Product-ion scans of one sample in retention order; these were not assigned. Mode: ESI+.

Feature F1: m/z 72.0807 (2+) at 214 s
54.0341(1)
55.0420(3)
55.0545(1)
72.0808(100)

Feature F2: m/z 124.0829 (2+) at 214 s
73.8241(17)
81.0698(28)
82.0525(31)
83.0239(20)
83.0559(47)
83.0603(100)

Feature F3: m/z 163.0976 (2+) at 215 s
54.0342(100)
55.0545(7)
57.0702(30)
81.0447(78)
89.0596(26)
107.0704(6)
122.0713(59)
163.0978(34)

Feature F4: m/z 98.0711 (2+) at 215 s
54.0341(17)
55.0545(8)
56.0498(37)
57.0212(4)
57.0450(23)
68.0495(3)
69.0574(10)
70.0652(69)
71.0856(4)
79.0542(10)
81.0447(65)
81.0698(19)
98.0712(100)

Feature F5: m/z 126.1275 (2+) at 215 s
55.0545(3)
56.0498(6)
58.0654(1)
59.0606(1)
67.0543(1)
68.0495(1)
69.0699(1)
70.0652(3)
71.0855(1)
72.0808(3)
79.0541(1)
81.0446(1)
81.0698(2)
82.0651(3)
83.0854(1)
84.0807(5)
85.0396(1)
85.0760(1)
85.0840(1)
96.0806(1)
97.0886(4)
98.0963(4)
109.0760(3)
109.1011(1)
126.1277(100)

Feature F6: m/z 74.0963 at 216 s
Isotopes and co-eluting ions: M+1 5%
74.0964(100)

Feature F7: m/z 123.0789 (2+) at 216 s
82.0525(100)
123.0791(5)

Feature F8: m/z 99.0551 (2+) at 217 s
54.0341(3)
55.0375(3)
56.0498(10)
57.0450(27)
57.0531(5)
57.0576(3)
58.0290(34)
58.0528(6)
58.0653(2)
59.0606(2)
70.0652(5)
71.0491(2)
71.0605(4)
71.0685(8)
72.0444(23)
80.0575(3)
81.0699(4)
82.0418(2)
82.0481(14)
82.0651(2)
82.0732(4)
84.0556(2)
99.0553(100)

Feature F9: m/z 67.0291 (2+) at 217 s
67.0292(100)
67.0543(2)

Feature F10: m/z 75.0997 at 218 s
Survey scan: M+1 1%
58.0290(1)
75.0998(100)

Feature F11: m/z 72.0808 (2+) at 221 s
54.0341(1)
55.0420(2)
55.0545(1)
72.0808(100)

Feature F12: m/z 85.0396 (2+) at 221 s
85.0396(100)
85.0760(2)

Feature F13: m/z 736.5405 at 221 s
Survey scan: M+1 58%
74.0964(100)

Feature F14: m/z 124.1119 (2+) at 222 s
79.0542(10)
81.0698(25)
82.0525(14)
83.0239(16)
83.0559(28)
83.0603(61)
96.0807(12)
124.1120(100)

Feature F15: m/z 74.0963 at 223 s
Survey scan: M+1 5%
74.0964(100)

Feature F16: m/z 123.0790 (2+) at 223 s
82.0525(100)
123.0791(5)

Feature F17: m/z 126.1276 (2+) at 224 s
55.0545(2)
56.0498(5)
58.0654(1)
59.0606(1)
67.0543(1)
68.0495(1)
70.0652(2)
71.0856(1)
72.0808(3)
79.0542(1)
81.0448(1)
81.0699(2)
82.0651(2)
83.0854(1)
84.0808(5)
85.0396(1)
85.0761(1)
96.0806(1)
97.0886(4)
98.0964(3)
109.0760(2)
109.1012(1)
126.1277(100)

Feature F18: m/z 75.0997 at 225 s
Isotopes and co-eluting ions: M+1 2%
75.0553(1)
75.0998(100)

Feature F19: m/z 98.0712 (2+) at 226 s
54.0342(16)
55.0545(13)
56.0498(56)
57.0450(20)
68.0496(5)
69.0574(14)
70.0652(100)
71.0856(5)
79.0542(14)
81.0447(58)
81.0699(28)
98.0713(89)

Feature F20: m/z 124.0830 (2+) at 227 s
68.0496(13)
79.0542(35)
81.0698(49)
82.0525(15)
83.0560(41)
83.0603(100)
95.0729(29)
96.0807(32)

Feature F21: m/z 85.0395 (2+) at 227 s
85.0396(100)
85.0759(2)

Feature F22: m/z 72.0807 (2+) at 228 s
55.0545(1)
57.0575(1)
72.0808(100)

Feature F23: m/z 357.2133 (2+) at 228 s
81.0698(16)
84.0807(10)
99.0440(12)
102.0913(7)
115.0389(14)
123.1168(56)
140.1433(7)
143.0941(70)
143.5958(6)
145.0495(4)
156.1019(7)
159.0651(35)
176.0917(8)
184.1332(14)
202.1073(51)
216.1228(100)
217.1263(6)
242.1384(5)
245.1490(5)
250.1539(25)
250.6557(4)
324.2162(9)
341.2428(5)
416.2272(11)

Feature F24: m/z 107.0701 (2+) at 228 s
66.0339(100)
79.0542(6)
89.0597(25)
91.0541(7)
119.0605(5)

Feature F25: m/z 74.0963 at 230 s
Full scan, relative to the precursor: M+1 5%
74.0964(100)

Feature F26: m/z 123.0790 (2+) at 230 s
82.0525(100)
123.0797(8)

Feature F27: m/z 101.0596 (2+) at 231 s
55.0545(16)
57.0702(41)
58.0290(4)
59.0606(100)
60.0446(13)
101.0597(86)

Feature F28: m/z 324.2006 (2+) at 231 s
73.0648(8)
87.0441(47)
101.0597(71)
251.0699(25)
252.0733(100)

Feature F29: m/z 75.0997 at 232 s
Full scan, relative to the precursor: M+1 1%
75.0553(1)
75.0998(100)

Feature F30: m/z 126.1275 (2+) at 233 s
55.0545(2)
56.0498(6)
58.0654(1)
59.0606(1)
67.0543(1)
70.0651(2)
71.0855(1)
72.0808(3)
81.0446(1)
81.0699(2)
82.0650(2)
83.0855(1)
84.0807(5)
85.0396(1)
85.0760(1)
96.0807(1)
97.0886(4)
98.0964(4)
109.0760(2)
109.1011(1)
126.1277(100)

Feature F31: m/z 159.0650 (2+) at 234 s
99.0440(100)
159.0651(23)

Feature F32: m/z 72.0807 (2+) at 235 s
55.0419(1)
55.0545(1)
72.0808(100)

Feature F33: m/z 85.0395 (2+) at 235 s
85.0396(100)
85.0647(1)
85.0759(3)

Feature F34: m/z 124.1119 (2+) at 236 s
82.0525(23)
83.0240(21)
83.0560(38)
83.0603(100)
124.1121(58)

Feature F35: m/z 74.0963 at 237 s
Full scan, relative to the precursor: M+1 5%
74.0964(100)

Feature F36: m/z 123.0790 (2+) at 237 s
81.0698(5)
82.0525(100)
123.0804(26)

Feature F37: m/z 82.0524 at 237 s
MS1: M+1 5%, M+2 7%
50.9254(14)
54.0341(17)
54.9824(14)
55.0375(100)
82.0525(90)

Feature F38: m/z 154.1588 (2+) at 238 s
58.0654(18)
72.0444(7)
72.0808(58)
96.0807(2)
112.1120(25)
154.1590(100)

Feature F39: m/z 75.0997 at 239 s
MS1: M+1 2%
75.0553(1)
75.0998(100)

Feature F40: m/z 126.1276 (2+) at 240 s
55.0546(2)
56.0498(6)
58.0654(1)
67.0543(1)
69.0699(1)
70.0652(2)
71.0855(1)
72.0808(2)
79.0542(1)
81.0699(2)
82.0651(3)
83.0855(1)
84.0808(5)
85.0396(1)
85.0760(1)
96.0807(1)
97.0886(5)
98.0964(3)
109.0761(2)
109.1012(1)
126.1277(100)

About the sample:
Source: Mus musculus
Acquired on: Thermo Exactive Plus Orbitrap
Material: bone marrow-derived macrophages
Treatment: cystine starvation
Method: HILIC, positive mode
Genotype: wild type
Time: 9 h
Run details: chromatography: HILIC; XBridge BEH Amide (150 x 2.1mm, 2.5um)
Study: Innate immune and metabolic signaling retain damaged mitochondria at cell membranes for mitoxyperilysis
